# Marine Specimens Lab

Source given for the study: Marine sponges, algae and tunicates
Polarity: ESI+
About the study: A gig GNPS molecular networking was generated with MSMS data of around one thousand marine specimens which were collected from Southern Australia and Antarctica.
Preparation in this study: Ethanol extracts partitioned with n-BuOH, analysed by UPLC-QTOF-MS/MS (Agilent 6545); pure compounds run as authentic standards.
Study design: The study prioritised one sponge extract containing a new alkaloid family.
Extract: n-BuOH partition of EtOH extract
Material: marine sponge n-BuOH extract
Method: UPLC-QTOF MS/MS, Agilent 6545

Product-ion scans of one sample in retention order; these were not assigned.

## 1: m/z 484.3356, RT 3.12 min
strong (>30%): 55.0150 86.0556 93.0246 95.0370 95.9991 104.0562 105.0229 107.0388 109.0554 111.0314 121.0145 145.0300 157.0256 162.0586 166.0706 173.0360 176.0978 182.1001 187.0968 192.1192 241.1459 242.1193 248.1503 286.1201 344.1710 345.1670 411.2519
medium (5-30%): 72.0373 82.0304 97.0570 149.0772 208.0527 227.0569 302.1744 383.2113 428.2296

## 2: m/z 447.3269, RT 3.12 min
strong (>30%): 55.0158 56.9932 57.0309 68.9923 69.0280 75.0001 83.0407 96.9822
medium (5-30%): 59.0088 67.0135 69.9948 70.0349 70.9707 71.0084 71.0434 72.9870 81.0262 84.0472 85.0173 85.0578 95.0375 97.0589 98.0571 98.9957 105.0226 106.0295 114.9898 121.0124 123.0652 133.0011 135.0626 147.0652 149.0441 153.0007 174.0515 263.0889

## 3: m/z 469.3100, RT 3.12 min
strong (>30%): 55.0461 66.9926 69.0604 71.0757 81.0586 135.1120 155.1124 159.0914 170.1741 195.1906 248.1651 261.2360 266.1953 361.2561 469.3071
medium (5-30%): 67.0461 83.0746 95.0741 105.0605 111.0825 129.0425 144.0683 168.1263 188.1349 208.1579 211.1376 227.1249 235.0356 235.1211 238.2010 239.1993 292.2293 352.3602 353.2961 408.2697 456.2416

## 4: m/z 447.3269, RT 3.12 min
strong (>30%): 55.0468 57.0263 57.0638 69.0258 69.0616 83.0763 97.0186 97.0932
medium (5-30%): 53.0312 56.0499 59.0409 61.0204 67.0454 71.0425 71.0780 73.0213 75.0325 79.0467 81.0605 85.0916 87.0327 89.0144 91.0448 96.0383 96.0819 105.0574 106.0608 111.1051 121.0880 124.0622 166.1114 173.0564 173.0772 238.1417 241.1124 318.1508

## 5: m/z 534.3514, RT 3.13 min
strong (>30%): 394.1859
medium (5-30%): 55.0148 60.0150 95.0366 105.0227 121.0154 123.0687 137.0790 145.0125 163.0569 176.0605 177.0668 226.0669 248.1391 287.1255 290.0865 308.1164 308.1795 342.1513 370.2142 377.1821 390.1403 394.2315 395.1917 396.1918 397.2858 398.2000 402.1707 412.1840 516.2923 516.3289 517.3193 531.2853

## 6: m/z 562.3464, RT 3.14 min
strong (>30%): 500.3074 501.3138
medium (5-30%): 308.1067 462.2603 488.2639
weak (<5%): 250.1568 279.0993 502.3088 516.2892

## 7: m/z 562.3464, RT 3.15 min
strong (>30%): 500.3458 501.3532
medium (5-30%): 127.0546 151.1197 237.1052 259.1741 308.1612 309.1615 411.2960 415.1977 420.2154 488.2823 488.3072 489.2970 502.3506 518.3629 544.3379 545.3324
weak (<5%): 97.0968 105.0667 135.9892 228.1134 254.1225 259.0982 278.2336 281.1641 323.1797 435.1960 500.5704

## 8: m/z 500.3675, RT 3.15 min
strong (>30%): 121.0157 360.1994 482.3212
medium (5-30%): 56.0087 81.0140 95.9967 98.0160 104.0568 123.0280 143.0128 144.0496 152.0561 164.0538 165.9937 167.9400 169.0480 177.0671 182.0952 189.0518 201.0069 213.0783 219.1086 230.1120 264.1144 277.1240 288.1443 297.1076 330.1871 334.1591 335.0946 361.2069 362.1986 419.2788 426.2549 438.2695 482.2677

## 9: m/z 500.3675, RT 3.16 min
strong (>30%): 500.3650
medium (5-30%): 360.2443
weak (<5%): 76.0325 97.0309 105.0645 108.0793 149.1226 188.0237 219.1278 225.0576 239.1278 257.0827 266.2003 319.2222 340.1840 343.2310 361.2459 405.6884 481.3261 482.3546

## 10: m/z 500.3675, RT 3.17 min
strong (>30%): 360.1997
medium (5-30%): 71.0416 95.0360 104.0566 121.0569 123.0284 124.0223 133.0154 157.0860 183.0047 209.1400 219.0826 222.1323 223.1382 226.0615 266.1191 272.1150 288.1425 299.0729 333.2050 352.1837 361.1956 398.2079 430.0611 439.2767 457.2645 483.2533 483.3153
weak (<5%): 153.0195

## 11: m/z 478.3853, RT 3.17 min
strong (>30%): 56.9933 81.0255 93.0229 95.0375 95.9971 107.0378 109.0545 121.0517 135.0650 166.0704 222.1296
medium (5-30%): 67.0123 69.0292 100.0660 110.0121 112.0244 119.0353 122.0074 123.0664 133.0488 147.0634 149.0869 152.0580 154.0741 167.0732 180.0839 194.1003 195.1058 206.1059 220.1181 223.1327 236.1447 237.1468 248.1459 290.1945 304.2160

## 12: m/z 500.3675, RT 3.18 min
strong (>30%): 360.1987
medium (5-30%): 69.0024 93.9864 121.0107 133.0508 194.1064 199.9383 203.0664 271.1052 277.1190 287.1189 288.1392 300.1731 302.1501 305.1003 339.1334 343.1876 361.1935 361.2217 362.1953 438.2524 444.3045 484.3192
weak (<5%): 472.5396 483.3127
